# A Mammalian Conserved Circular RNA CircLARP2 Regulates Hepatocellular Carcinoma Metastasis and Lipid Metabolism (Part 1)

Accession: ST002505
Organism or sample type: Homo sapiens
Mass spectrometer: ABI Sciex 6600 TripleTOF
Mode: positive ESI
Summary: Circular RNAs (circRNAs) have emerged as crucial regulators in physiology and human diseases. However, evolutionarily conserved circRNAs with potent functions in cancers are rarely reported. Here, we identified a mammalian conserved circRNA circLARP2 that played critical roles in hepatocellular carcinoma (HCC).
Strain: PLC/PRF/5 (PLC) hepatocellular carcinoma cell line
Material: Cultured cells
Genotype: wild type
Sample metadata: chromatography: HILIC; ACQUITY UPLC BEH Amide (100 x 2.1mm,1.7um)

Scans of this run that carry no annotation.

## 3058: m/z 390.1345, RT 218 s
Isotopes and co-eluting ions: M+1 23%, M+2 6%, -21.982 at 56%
strong (>30%): 107.0510 119.0473 137.0656 209.0586
medium (5-30%): 91.0481 120.0414 138.0661 147.0427 163.0547 167.0499 177.0425 179.0488 181.0740 191.0499 208.0784 235.0679 327.0685 373.0784

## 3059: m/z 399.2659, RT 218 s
strong (>30%): 111.0407 116.0082 143.0169 238.2413 250.0844 250.1021 270.2209 296.2495 356.2437 399.2641

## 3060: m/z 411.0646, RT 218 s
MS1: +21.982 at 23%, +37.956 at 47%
strong (>30%): 411.3551

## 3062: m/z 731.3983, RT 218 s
strong (>30%): 184.0701 595.2178 633.5905 635.5799

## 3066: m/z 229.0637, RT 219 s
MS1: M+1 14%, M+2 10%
strong (>30%): 70.0610 85.0080 123.0594 126.0406 139.0818

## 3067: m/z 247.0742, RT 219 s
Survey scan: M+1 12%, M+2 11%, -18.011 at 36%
strong (>30%): 98.0581 126.0359
medium (5-30%): 42.0378 86.0568 94.0656 95.0741 99.0220 109.0757 113.0264 116.0144 124.0826 128.0490 132.0761 136.0607 144.0170 144.0456 144.0625 148.0893 153.9936 154.0355 159.0868 183.0707 229.0593
weak (<5%): 46.9928 58.0654 65.0390 82.0593 85.0068 86.0008 86.9835 97.9996 99.0290 100.0215 110.0538 111.0585 118.0651

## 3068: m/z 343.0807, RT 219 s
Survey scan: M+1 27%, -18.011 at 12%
strong (>30%): 86.0581 181.0609 199.0748 211.0771 221.1283 223.0676 227.0603 227.0794 251.0722 253.0824 255.0445 255.0579 255.0737 279.0679 297.0751 297.0896 301.0678 301.0800 325.0743

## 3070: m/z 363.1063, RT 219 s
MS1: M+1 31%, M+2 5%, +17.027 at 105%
strong (>30%): 177.0371 216.1458 225.0848 227.0561 235.0573 235.0724 242.0938 253.0734 271.1065 288.0953

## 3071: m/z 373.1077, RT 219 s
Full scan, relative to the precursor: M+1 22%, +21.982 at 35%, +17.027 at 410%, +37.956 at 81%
strong (>30%): 137.0410 174.0841 191.0579

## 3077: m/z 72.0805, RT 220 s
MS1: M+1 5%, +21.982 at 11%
strong (>30%): 42.0360 56.0508

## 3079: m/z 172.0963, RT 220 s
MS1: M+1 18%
strong (>30%): 72.0795

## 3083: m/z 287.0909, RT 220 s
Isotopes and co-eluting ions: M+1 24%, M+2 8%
strong (>30%): 70.0610 73.0323 86.0894 112.8860 112.9024 122.0638 143.0842 147.0361 167.0791 167.0990 177.0632 181.0023 184.0455 194.0765 195.0840 197.0477 213.0806 223.0676 241.0891
